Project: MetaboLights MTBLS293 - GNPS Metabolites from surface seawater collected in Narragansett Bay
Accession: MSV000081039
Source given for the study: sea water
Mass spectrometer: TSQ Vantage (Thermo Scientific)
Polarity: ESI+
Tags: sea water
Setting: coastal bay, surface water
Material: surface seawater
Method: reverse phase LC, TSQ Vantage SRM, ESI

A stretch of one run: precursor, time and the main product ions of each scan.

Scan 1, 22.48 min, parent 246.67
[139.0620, 17], [160.8696, 17], [164.1658, 48], [185.0836, 17], [187.2140, 29], [188.1070, 28], [204.0771, 22], [211.0632, 55], [214.1701, 16], [225.7910, 97], [228.1616, 30], [229.0975, 100], [230.2467, 19], [232.0851, 28]

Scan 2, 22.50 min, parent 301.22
[131.1169, 9], [173.0324, 12], [187.1498, 9], [199.2557, 9], [209.1989, 7], [223.2297, 9], [227.0066, 7], [231.0813, 8], [237.2229, 13], [241.2470, 21], [255.1030, 22], [259.1803, 8], [265.2763, 39], [283.0988, 100]

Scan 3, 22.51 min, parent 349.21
[265.3223, 8], [266.2830, 3], [277.2202, 5], [279.2274, 8], [290.3535, 5], [295.1216, 43], [302.9764, 6], [308.2971, 5], [312.8372, 17], [313.3795, 17], [321.3228, 9], [331.0813, 100], [331.9896, 13], [349.2076, 33]

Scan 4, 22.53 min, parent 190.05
[108.1450, 5], [120.0355, 13], [121.9594, 6], [144.9391, 21], [147.1458, 33], [148.0224, 72], [149.1269, 100], [162.0572, 15], [169.8448, 63], [171.2026, 10], [172.1854, 19], [173.0968, 19], [173.9919, 10], [177.8741, 6]

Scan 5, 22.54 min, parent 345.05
[189.1534, 5], [208.9179, 11], [219.2430, 4], [223.1342, 3], [245.2344, 7], [248.1689, 5], [262.1387, 7], [265.2424, 5], [266.2562, 3], [281.3067, 6], [299.1639, 4], [316.9835, 100], [326.2487, 11], [327.0875, 21]

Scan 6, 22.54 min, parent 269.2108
[107.0733, 2], [108.0277, 3], [109.9904, 1], [131.0548, 2], [155.0177, 26], [156.1584, 32], [188.1004, 2], [196.1551, 2], [224.0404, 2], [225.8410, 41], [234.2093, 2], [242.2254, 2], [252.0819, 100], [253.0454, 3]

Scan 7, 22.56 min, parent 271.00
[155.1121, 4], [156.0124, 4], [156.9829, 2], [166.0274, 2], [211.9786, 1], [225.8783, 100], [229.9464, 1], [241.2043, 1], [242.1236, 1], [242.9948, 1], [251.0606, 1], [252.1208, 17], [253.0464, 14], [254.1319, 2]

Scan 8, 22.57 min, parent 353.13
[205.2392, 19], [227.1387, 18], [232.9818, 26], [247.1957, 26], [252.9296, 21], [267.1563, 17], [279.1337, 39], [307.1110, 100], [309.0160, 18], [310.0765, 18], [312.0706, 22], [335.2388, 72], [336.0135, 19], [344.2790, 16]

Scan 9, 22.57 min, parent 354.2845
[103.0034, 52], [175.0576, 61], [176.0166, 42], [233.0678, 11], [295.1032, 33], [299.1369, 19], [313.1151, 30], [314.0639, 60], [318.8958, 13], [327.2751, 11], [332.3826, 10], [337.2445, 100], [337.9526, 28], [340.0977, 27]

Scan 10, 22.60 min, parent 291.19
[151.1562, 32], [161.0865, 16], [199.2357, 13], [209.9008, 12], [231.2554, 30], [241.2549, 18], [245.1894, 40], [248.1697, 11], [249.2071, 31], [250.8020, 23], [262.0364, 21], [264.0305, 12], [273.2007, 100], [274.1406, 24]

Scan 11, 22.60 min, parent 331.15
[99.0639, 5], [151.0863, 1], [192.9892, 6], [205.8422, 2], [236.9892, 100], [248.2785, 2], [270.9846, 1], [276.1775, 1], [281.0783, 2], [295.3348, 14], [312.6852, 6], [313.2402, 17]

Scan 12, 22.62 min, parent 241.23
[88.0326, 4], [129.0637, 7], [167.0662, 4], [170.8293, 5], [173.1491, 6], [177.1633, 9], [185.1259, 28], [191.1854, 12], [199.2125, 18], [200.1376, 10], [205.0910, 6], [213.1486, 11], [223.0654, 100], [223.9218, 6]

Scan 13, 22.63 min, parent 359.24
[203.0885, 7], [207.0504, 13], [218.9147, 4], [227.0315, 3], [232.9172, 7], [261.1985, 5], [262.1423, 5], [280.3231, 3], [317.0293, 18], [318.0151, 43], [323.2387, 4], [326.2035, 4], [341.0987, 100], [342.2667, 8]

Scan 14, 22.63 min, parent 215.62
[115.0538, 7], [122.9813, 7], [130.9353, 8], [155.0157, 27], [158.8700, 21], [169.1466, 23], [171.9748, 18], [173.0960, 40], [174.0643, 57], [174.9391, 24], [183.1278, 25], [195.0191, 20], [196.9641, 78], [197.9111, 100]

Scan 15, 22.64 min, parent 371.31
[128.9624, 37], [146.8206, 72], [151.1255, 10], [240.9826, 20], [258.9889, 100], [288.1375, 8], [307.0144, 10], [309.9150, 9], [313.2521, 38], [326.2568, 11], [329.9973, 11], [339.9740, 8], [353.0734, 50], [353.9923, 11]

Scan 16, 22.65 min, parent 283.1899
[133.1288, 1], [133.9828, 4], [149.0776, 1], [170.9132, 1], [197.0798, 32], [201.1639, 1], [209.0340, 100], [223.1168, 2], [227.0637, 4], [237.1848, 2], [247.1651, 3], [265.1370, 10], [266.0437, 2]

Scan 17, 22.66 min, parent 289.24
[133.0145, 7], [145.1459, 26], [179.1140, 14], [185.2292, 10], [189.0682, 7], [190.1608, 7], [202.9760, 20], [220.9310, 26], [231.0687, 14], [233.1685, 16], [243.8710, 6], [246.1322, 8], [246.9281, 13], [271.2243, 100]

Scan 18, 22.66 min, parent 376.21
[142.0682, 24], [213.1932, 15], [243.2085, 14], [255.1766, 39], [265.1529, 21], [266.2386, 20], [287.2856, 54], [294.2828, 95], [319.1151, 55], [330.1971, 26], [332.2828, 23], [335.1091, 50], [358.3335, 100], [359.2165, 88]

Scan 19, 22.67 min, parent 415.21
[118.9610, 100], [199.0660, 18], [244.2264, 18], [263.9563, 21], [295.0754, 25], [302.0415, 58], [318.9396, 21], [321.2856, 13], [332.2796, 13], [354.0851, 13], [355.1385, 14], [379.1527, 22], [397.0483, 32], [399.4881, 19]

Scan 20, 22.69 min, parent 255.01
[87.8868, 100], [130.1111, 16], [149.1029, 6], [196.9316, 7], [198.1587, 9], [205.1004, 9], [209.2168, 6], [211.0453, 5], [212.0639, 6], [213.2515, 7], [233.9058, 11], [236.0132, 11], [237.1584, 39], [240.2150, 7]

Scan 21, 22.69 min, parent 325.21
[154.9450, 2], [212.1179, 1], [213.1337, 1], [268.1535, 18], [269.1383, 100], [279.2463, 2], [283.2468, 2], [293.2599, 2], [307.2336, 3]

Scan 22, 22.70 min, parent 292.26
[155.1451, 3], [209.1321, 3], [209.8507, 4], [219.0621, 100], [236.1855, 5], [238.0539, 3], [246.0002, 5], [250.1404, 9], [250.7197, 10], [260.2279, 4], [274.0833, 6], [275.0063, 10], [276.1527, 6], [278.2887, 7]

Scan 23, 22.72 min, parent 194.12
[57.9926, 6], [98.0804, 3], [100.0390, 9], [135.0064, 76], [136.0968, 3], [151.9494, 6], [152.9541, 100], [162.1618, 4], [166.0154, 67], [170.8690, 4], [176.1347, 12], [177.2125, 16], [178.0804, 7], [179.1953, 11]

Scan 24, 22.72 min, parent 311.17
[135.0499, 61], [148.9910, 100], [171.0761, 7], [195.1504, 4], [255.1507, 5], [256.8371, 10], [261.1755, 4], [269.0395, 12], [275.1685, 19], [290.2917, 9], [292.7007, 5], [293.2592, 27], [293.9933, 10], [295.8982, 8]

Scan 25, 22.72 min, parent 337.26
[103.0552, 37], [121.0407, 24], [174.9184, 28], [202.2074, 21], [214.9811, 13], [217.1111, 23], [239.1467, 14], [277.3245, 16], [279.3163, 17], [291.1149, 20], [295.3010, 33], [318.7308, 21], [319.2423, 100], [321.2825, 11]

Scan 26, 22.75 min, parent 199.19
[82.9857, 5], [84.0378, 9], [95.9838, 4], [96.9880, 6], [99.9968, 4], [108.1151, 6], [121.9063, 3], [125.9635, 4], [129.1052, 5], [158.0312, 14], [163.1920, 16], [170.9375, 6], [181.0898, 100], [199.1915, 83]

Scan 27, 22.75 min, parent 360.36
[228.1509, 4], [235.1136, 2], [268.2704, 100], [271.7030, 2], [275.2579, 2], [278.1065, 3], [279.1628, 7], [311.2003, 65], [315.9160, 3], [318.9119, 65], [325.0274, 3], [327.8118, 3], [341.9821, 9], [343.2798, 2]

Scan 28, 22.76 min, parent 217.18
[80.9243, 8], [91.0313, 9], [105.1219, 7], [111.1177, 12], [127.0277, 18], [132.9060, 8], [157.0628, 61], [164.9570, 29], [174.9478, 100], [185.1556, 86], [189.1016, 35], [196.9853, 12], [198.9406, 69], [200.1221, 35]

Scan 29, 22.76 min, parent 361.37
[196.1593, 5], [215.1681, 6], [216.9428, 5], [221.1482, 4], [265.2777, 4], [268.3016, 100], [279.1122, 12], [284.0725, 4], [312.1685, 10], [316.3452, 6], [320.0738, 15], [325.0588, 6], [343.0286, 13], [344.3235, 5]

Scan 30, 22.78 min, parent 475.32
[317.3036, 10], [333.9022, 11], [393.2791, 20], [396.1250, 9], [417.3218, 19], [429.0725, 11], [430.1889, 29], [431.9232, 10], [432.9750, 12], [438.8191, 22], [442.6861, 15], [455.4720, 14], [457.3636, 100], [458.2849, 48]

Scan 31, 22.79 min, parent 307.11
[144.9554, 3], [185.0280, 2], [189.0730, 2], [195.2368, 2], [212.1900, 2], [233.1678, 3], [248.2346, 3], [263.1877, 2], [265.0604, 100], [271.1229, 2], [285.9312, 2], [287.9095, 5], [289.0770, 38], [290.0052, 12]

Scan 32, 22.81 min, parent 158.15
[57.0309, 1], [73.9262, 3], [75.9855, 9], [96.9065, 2], [102.0027, 100], [106.9235, 4], [116.0604, 7], [116.9259, 20], [130.0549, 6], [140.0987, 13], [140.8280, 9]

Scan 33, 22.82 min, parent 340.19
[106.9603, 14], [112.1016, 4], [134.9256, 100], [174.9883, 4], [206.0461, 14], [210.1389, 6], [211.2307, 7], [256.2496, 9], [276.8253, 4], [284.2241, 5], [295.2875, 4], [312.9952, 9], [322.1827, 12], [326.1090, 8]

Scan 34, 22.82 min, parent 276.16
[169.7889, 77], [172.1516, 9], [216.0667, 9], [217.2296, 13], [220.0996, 17], [228.9245, 7], [231.9748, 10], [235.0534, 100], [239.1187, 19], [244.2330, 17], [247.0936, 14], [248.1278, 44], [249.0643, 10], [258.0640, 16]

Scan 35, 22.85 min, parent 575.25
[239.2057, 11], [257.2322, 10], [275.0967, 5], [318.8087, 30], [320.7793, 33], [331.1894, 26], [343.1554, 4], [349.2516, 35], [352.1974, 5], [394.8781, 7], [409.3249, 23], [447.3542, 11], [519.2814, 9], [557.0272, 100]

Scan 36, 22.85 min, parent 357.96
[239.0042, 3], [240.2507, 4], [301.0476, 21], [302.1597, 4], [310.9373, 3], [312.1673, 4], [313.2736, 4], [315.9837, 3], [316.9117, 100], [317.8076, 2], [319.8554, 2], [339.2217, 13], [340.2755, 15], [341.1469, 13]

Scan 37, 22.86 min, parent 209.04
[109.0243, 8], [120.8862, 8], [127.0676, 100], [130.9552, 38], [149.0809, 29], [150.0261, 26], [164.0364, 10], [166.1059, 18], [166.9299, 14], [180.1424, 8], [181.1348, 18], [191.0519, 52], [193.1715, 19], [194.0667, 10]

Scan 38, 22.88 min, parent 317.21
[185.0469, 6], [197.2048, 6], [218.7438, 6], [227.1167, 4], [235.1702, 6], [239.2109, 9], [241.0813, 7], [243.1155, 11], [244.8706, 5], [267.0065, 8], [271.3174, 32], [275.3406, 5], [290.0877, 5], [299.1117, 100]

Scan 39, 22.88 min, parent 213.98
[88.0710, 25], [94.9845, 28], [119.1220, 32], [120.0120, 18], [122.1043, 14], [158.0548, 38], [170.1528, 18], [171.1157, 61], [172.2045, 16], [172.8284, 82], [181.1786, 31], [195.1884, 48], [196.2106, 100], [197.1395, 25]

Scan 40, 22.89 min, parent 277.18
[188.9522, 55], [191.0914, 65], [203.1742, 70], [209.0347, 26], [217.0973, 46], [221.1851, 21], [230.9757, 27], [235.0519, 82], [236.0316, 30], [241.0268, 22], [247.7446, 29], [249.9334, 32], [259.2222, 100], [267.8156, 30]

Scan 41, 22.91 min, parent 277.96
[174.8654, 8], [189.1492, 10], [190.9161, 13], [201.0685, 17], [211.0163, 11], [219.2265, 100], [221.1972, 23], [230.8605, 9], [234.9789, 11], [236.9660, 27], [249.1608, 10], [250.2676, 12], [259.1609, 36], [263.2054, 15]

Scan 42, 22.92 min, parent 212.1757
[88.0685, 14], [95.1133, 14], [107.0191, 8], [118.9647, 39], [120.0418, 8], [153.1652, 8], [157.0900, 24], [166.9229, 64], [171.0376, 91], [171.8835, 26], [177.1254, 42], [185.0873, 31], [194.9986, 100], [196.1837, 12]

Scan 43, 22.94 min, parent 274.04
[107.1192, 2], [131.0824, 2], [167.9047, 100], [196.1327, 3], [215.2286, 2], [218.0792, 2], [226.9993, 2], [228.1802, 2], [231.9862, 3], [237.1136, 2], [245.9986, 48], [256.0862, 8], [258.1419, 4], [259.1822, 5]

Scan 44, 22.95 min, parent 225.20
[99.9889, 96], [104.9754, 8], [143.1561, 16], [153.1127, 11], [157.1807, 7], [168.8968, 7], [177.8392, 7], [179.1550, 10], [182.9159, 26], [183.9489, 100], [189.2133, 8], [197.1776, 17], [198.0992, 7], [207.2356, 31]

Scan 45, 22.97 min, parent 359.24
[149.1194, 16], [259.2311, 34], [277.1501, 16], [278.0521, 23], [284.9748, 21], [299.1777, 14], [303.3691, 27], [307.2442, 14], [317.0738, 15], [317.8698, 74], [319.0449, 37], [335.8318, 15], [341.2901, 100], [350.3118, 14]

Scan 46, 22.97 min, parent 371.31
[110.9532, 33], [128.9521, 100], [147.0161, 58], [240.9101, 30], [259.1137, 99], [291.2293, 20], [312.9893, 12], [328.3468, 19], [329.2960, 15], [329.9767, 8], [344.1428, 16], [353.0840, 31], [354.3289, 11], [355.2640, 8]

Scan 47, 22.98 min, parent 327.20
[199.1248, 7], [211.1842, 7], [215.1950, 20], [228.0947, 10], [229.0949, 14], [232.9588, 10], [240.7666, 7], [249.2576, 7], [251.0106, 15], [285.9574, 9], [291.1977, 18], [295.2085, 51], [299.0623, 8], [309.1947, 100]

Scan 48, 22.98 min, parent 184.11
[55.8948, 7], [57.9239, 19], [70.0293, 9], [82.8662, 6], [91.8913, 12], [102.0078, 97], [107.1136, 49], [114.1483, 18], [141.8898, 16], [142.9449, 100], [156.0746, 35], [157.0272, 5], [166.0680, 46], [169.0201, 51]

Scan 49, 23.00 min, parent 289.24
[96.9109, 18], [145.0527, 17], [185.0510, 26], [187.1156, 30], [189.1645, 18], [201.1984, 23], [203.2304, 75], [213.9728, 19], [219.0474, 26], [220.9791, 100], [247.9822, 28], [261.1355, 41], [271.1765, 40], [271.9030, 30]

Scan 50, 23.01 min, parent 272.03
[162.1987, 1], [177.1445, 1], [189.0145, 3], [214.1982, 1], [214.9379, 2], [226.0658, 6], [226.8679, 19], [229.0327, 2], [231.1614, 2], [243.8800, 100], [253.2080, 4], [254.2073, 3], [257.0130, 14]

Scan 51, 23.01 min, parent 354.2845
[102.9484, 40], [174.9409, 36], [176.0915, 17], [232.9926, 11], [257.9953, 11], [271.1686, 18], [299.9615, 19], [309.1438, 16], [313.2155, 46], [314.1202, 81], [319.9283, 19], [331.6863, 27], [337.2852, 100], [354.2853, 65]

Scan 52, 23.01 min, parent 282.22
[134.0635, 100], [156.0047, 8], [157.1405, 10], [170.1021, 8], [188.9202, 10], [199.9632, 12], [210.2537, 17], [211.1171, 19], [215.1754, 7], [240.1308, 8], [246.3119, 7], [247.1660, 14], [264.2401, 49], [265.3131, 12]

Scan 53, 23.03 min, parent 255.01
[80.9833, 7], [87.8874, 100], [130.1749, 12], [172.2104, 4], [195.0275, 5], [210.2474, 6], [211.1576, 11], [212.2145, 6], [212.9781, 8], [225.0219, 6], [227.0463, 6], [236.1376, 4], [237.1602, 37], [240.1549, 5]

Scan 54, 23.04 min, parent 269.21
[95.0485, 7], [106.9418, 39], [108.9633, 7], [121.1426, 5], [123.0778, 4], [135.1275, 4], [137.0968, 4], [149.0778, 6], [155.1253, 24], [180.9893, 5], [219.1462, 12], [228.2728, 4], [237.2018, 8], [251.1257, 100]

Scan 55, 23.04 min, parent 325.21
[174.0212, 1], [213.1300, 3], [226.8762, 2], [242.3074, 2], [265.1605, 1], [268.0851, 22], [269.1526, 100], [275.2477, 1], [297.1129, 2], [307.3317, 4], [308.3025, 1]

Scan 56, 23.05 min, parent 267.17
[108.9587, 7], [154.9923, 39], [156.9250, 5], [175.2205, 8], [185.1874, 15], [187.0635, 8], [193.0439, 9], [196.9446, 8], [203.1180, 9], [209.1263, 12], [211.0446, 100], [225.1811, 22], [227.0875, 10], [249.1745, 50]

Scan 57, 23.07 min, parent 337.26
[181.1575, 25], [227.1019, 12], [229.9104, 15], [267.1760, 40], [269.2216, 18], [278.7954, 20], [281.2740, 38], [287.3244, 21], [291.2359, 14], [296.0525, 16], [301.1557, 35], [309.3060, 36], [318.9957, 100], [322.2385, 12]

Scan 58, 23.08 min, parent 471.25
[217.8803, 63], [285.0147, 7], [327.2388, 6], [335.1824, 8], [388.4487, 9], [394.2223, 7], [399.3892, 12], [412.8683, 6], [417.2827, 9], [425.3226, 22], [429.0584, 7], [430.0764, 100], [447.7923, 24], [453.3176, 37]

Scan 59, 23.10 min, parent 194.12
[57.9831, 15], [99.9655, 7], [132.1087, 5], [134.9358, 78], [138.1614, 3], [152.0688, 10], [152.9574, 100], [156.0579, 3], [164.0862, 3], [166.0677, 47], [167.1716, 3], [176.0774, 4], [177.0592, 9], [179.1476, 7]

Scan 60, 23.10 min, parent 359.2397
[134.9566, 13], [251.9515, 7], [260.2042, 5], [278.1176, 27], [287.2125, 9], [296.9910, 23], [311.1518, 16], [315.2488, 37], [317.9265, 7], [318.8418, 100], [324.3487, 6], [328.9736, 10], [336.6851, 5], [342.2107, 20]

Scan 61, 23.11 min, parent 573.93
[184.0775, 11], [273.0788, 8], [316.9597, 22], [318.8750, 100], [320.0411, 59], [347.2491, 9], [352.1131, 10], [509.0675, 7], [515.8871, 11], [527.1033, 9], [531.4434, 33], [537.4267, 10], [555.2039, 26], [562.2159, 16]

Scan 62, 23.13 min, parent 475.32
[296.2268, 2], [318.8106, 2], [365.6864, 3], [368.8564, 1], [388.9125, 1], [393.7412, 3], [394.4211, 4], [414.3207, 3], [417.4261, 1], [429.1418, 3], [457.3608, 15], [458.1500, 3], [460.0367, 1], [475.3150, 100]

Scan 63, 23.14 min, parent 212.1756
[92.0494, 1], [93.9386, 6], [119.0464, 11], [152.1035, 7], [169.0044, 1], [170.0672, 100], [171.0809, 2], [194.0105, 2], [194.9869, 18]

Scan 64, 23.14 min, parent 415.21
[119.1233, 59], [127.0630, 26], [133.1023, 24], [295.2346, 30], [302.1960, 44], [304.9843, 20], [336.3612, 21], [342.7336, 18], [354.3387, 100], [371.1300, 27], [372.2835, 22], [395.1493, 23], [397.1203, 21], [398.0996, 46]

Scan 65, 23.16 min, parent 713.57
[493.2500, 5], [588.2445, 26], [598.6287, 12], [653.3384, 46], [694.9321, 100]

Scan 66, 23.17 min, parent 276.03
[82.9791, 29], [119.0664, 28], [148.0247, 20], [170.0004, 76], [173.1303, 18], [193.1053, 100], [195.2387, 26], [215.1313, 31], [216.1475, 32], [217.1433, 57], [234.8924, 97], [246.0955, 24], [257.1862, 20], [257.9958, 42]

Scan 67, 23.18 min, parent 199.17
[69.9796, 12], [83.0501, 32], [84.0164, 22], [85.9386, 12], [92.9540, 12], [96.9454, 33], [98.0273, 17], [125.0766, 16], [129.0935, 16], [153.0140, 12], [158.0518, 33], [163.2045, 23], [167.1006, 15], [181.1548, 100]

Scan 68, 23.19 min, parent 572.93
[240.0016, 2], [316.9351, 44], [317.7747, 15], [318.9151, 100], [333.3987, 2], [347.3342, 4], [406.2272, 3], [456.7230, 3], [462.4033, 3], [468.4508, 2], [508.2143, 3], [536.5870, 4], [554.2795, 4], [555.0223, 22]

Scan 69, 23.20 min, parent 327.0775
[149.1796, 14], [153.0973, 21], [153.8965, 15], [215.0062, 41], [215.9238, 100], [217.0502, 16], [228.9804, 51], [230.1382, 45], [233.0532, 44], [233.9798, 86], [252.0735, 35], [292.1880, 18], [309.3573, 15], [310.2345, 40]

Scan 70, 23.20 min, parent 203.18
[95.0290, 22], [116.0302, 13], [117.0780, 18], [118.9871, 30], [133.0733, 39], [142.9989, 33], [147.1395, 100], [149.9184, 11], [157.0020, 11], [161.0380, 77], [171.0406, 52], [175.0305, 17], [184.9124, 32], [192.1664, 9]

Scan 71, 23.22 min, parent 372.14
[129.0092, 24], [131.1656, 7], [147.0584, 36], [240.8680, 20], [258.8939, 67], [289.1323, 10], [295.0978, 14], [302.2342, 9], [314.2333, 7], [327.2214, 100], [336.1560, 8], [351.1379, 14], [353.2831, 24], [354.2950, 23]

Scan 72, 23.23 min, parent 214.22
[74.0903, 3], [87.8992, 4], [101.9434, 5], [119.9884, 3], [130.1172, 100], [154.1995, 3], [158.0475, 33], [168.0342, 7], [171.0587, 4], [171.9188, 8], [172.9165, 52], [178.1524, 3], [196.2016, 10], [197.1117, 6]

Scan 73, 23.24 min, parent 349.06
[108.9524, 9], [211.1634, 16], [219.0582, 35], [252.2534, 11], [266.1735, 9], [267.1339, 14], [269.2788, 10], [280.7360, 10], [295.2517, 17], [303.2561, 33], [307.1096, 21], [330.2628, 14], [331.1284, 100], [332.1402, 11]

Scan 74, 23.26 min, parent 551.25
[215.0923, 27], [233.1012, 41], [251.1456, 8], [283.2485, 8], [288.9006, 8], [325.1607, 38], [423.1849, 9], [450.0124, 13], [479.2151, 14], [491.1375, 16], [514.1172, 10], [533.0404, 100], [533.7197, 17], [535.1563, 10]

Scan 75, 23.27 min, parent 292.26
[91.0752, 2], [182.1255, 2], [199.0419, 2], [219.1338, 100], [222.1693, 2], [228.2196, 3], [230.1143, 2], [233.1165, 3], [237.7668, 3], [246.1971, 2], [250.7488, 11], [260.2565, 2], [264.1659, 1], [274.2605, 5]

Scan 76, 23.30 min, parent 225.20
[100.0260, 100], [105.0983, 12], [141.0753, 12], [163.1953, 15], [165.0064, 23], [170.2194, 9], [176.9591, 13], [178.9748, 27], [182.9970, 28], [183.8020, 44], [189.1630, 22], [197.2545, 18], [204.1756, 14], [207.1082, 66]

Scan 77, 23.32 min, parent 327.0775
[152.0137, 9], [153.0124, 13], [171.1358, 5], [214.9951, 78], [216.1133, 5], [227.1636, 4], [228.1143, 24], [229.0956, 29], [232.9658, 100], [250.9196, 15], [270.2770, 4], [281.1993, 6], [291.0945, 15], [309.0840, 38]

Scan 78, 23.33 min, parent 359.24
[207.1575, 8], [211.8135, 31], [228.9781, 9], [251.2359, 25], [276.2861, 7], [278.7784, 9], [286.8080, 14], [299.2436, 17], [301.2499, 8], [317.8560, 46], [319.8638, 8], [341.2194, 100], [342.3031, 15], [351.2610, 16]

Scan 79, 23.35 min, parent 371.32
[111.0794, 20], [129.0640, 58], [146.9850, 65], [220.1774, 13], [241.1077, 24], [259.1788, 100], [279.2111, 10], [285.3461, 7], [329.2693, 13], [330.3418, 7], [336.2448, 7], [353.1864, 43], [356.2256, 14], [363.0245, 14]

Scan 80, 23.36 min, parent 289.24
[109.0085, 23], [135.1312, 24], [144.9542, 33], [159.0322, 26], [189.0391, 25], [193.1278, 22], [215.1798, 29], [220.9908, 21], [225.2414, 69], [229.2654, 39], [231.1839, 20], [253.1003, 30], [267.8008, 19], [271.0291, 100]

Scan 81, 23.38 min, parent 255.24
[87.8854, 22], [100.0329, 1], [130.0376, 100], [155.9171, 14], [173.1066, 1], [213.1278, 1], [214.0011, 1], [237.1762, 7]

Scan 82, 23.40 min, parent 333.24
[153.1194, 25], [175.0738, 36], [207.1373, 7], [208.8893, 12], [219.0292, 6], [221.0229, 100], [227.0765, 7], [254.8304, 5], [274.2410, 6], [275.1524, 9], [276.1519, 6], [277.1276, 14], [292.0083, 13], [315.1106, 53]

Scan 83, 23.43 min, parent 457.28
[207.1204, 10], [313.1381, 100], [320.2571, 4], [330.1524, 5], [365.3172, 6], [369.3156, 30], [374.4023, 11], [383.1541, 4], [390.1462, 6], [411.4476, 16], [415.1506, 6], [421.4210, 12], [425.0877, 5], [429.2858, 12]

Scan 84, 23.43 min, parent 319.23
[133.0172, 6], [168.9074, 7], [191.0441, 12], [211.0050, 7], [220.1330, 7], [245.0822, 13], [257.2018, 10], [261.2644, 8], [263.0442, 11], [273.1505, 100], [277.2428, 12], [277.8721, 18], [280.9701, 9], [301.0131, 66]

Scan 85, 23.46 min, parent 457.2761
[185.0117, 13], [225.1748, 8], [250.0912, 8], [261.3199, 7], [313.2952, 100], [314.2639, 12], [322.0809, 13], [340.3386, 7], [369.2346, 55], [398.8424, 21], [401.1160, 11], [422.4700, 10], [423.4888, 10], [426.1513, 13]

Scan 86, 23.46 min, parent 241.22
[80.8784, 31], [82.9559, 10], [94.9724, 31], [96.8686, 10], [108.9552, 68], [121.0350, 28], [122.9777, 57], [134.9992, 41], [140.9724, 12], [149.0217, 62], [163.2020, 22], [199.9482, 10], [205.0898, 41], [223.0444, 100]

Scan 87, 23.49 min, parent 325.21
[207.0139, 2], [213.0351, 3], [263.2303, 1], [268.1966, 25], [269.1118, 100], [289.2809, 2], [293.0738, 2], [307.1280, 7]

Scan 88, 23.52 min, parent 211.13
[80.9455, 2], [84.9604, 1], [96.8932, 2], [109.1433, 3], [111.0415, 2], [113.1019, 3], [136.9648, 16], [141.0135, 1], [154.9975, 100], [165.0021, 8], [170.0134, 1], [178.1464, 2], [193.0489, 62]

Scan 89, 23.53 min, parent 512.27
[159.9800, 30], [183.1100, 23], [229.0019, 88], [286.2158, 16], [334.2247, 49], [337.9702, 44], [347.1310, 75], [368.3577, 18], [375.9001, 74], [427.0571, 37], [438.3958, 81], [450.4477, 30], [494.2155, 100], [495.3683, 22]

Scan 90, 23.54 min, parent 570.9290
[316.8415, 56], [317.9319, 19], [318.9167, 100], [357.3271, 2], [359.3428, 4], [405.1968, 4], [431.3210, 4], [447.1945, 4], [467.0386, 4], [476.5364, 3], [491.5002, 6], [507.9084, 7], [554.2003, 11], [554.7036, 8]

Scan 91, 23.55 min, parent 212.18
[93.9979, 7], [118.9195, 8], [130.1106, 1], [138.0662, 2], [151.9849, 4], [155.0527, 5], [156.0597, 10], [170.0283, 100], [170.9337, 2], [194.0495, 13], [195.0077, 9]
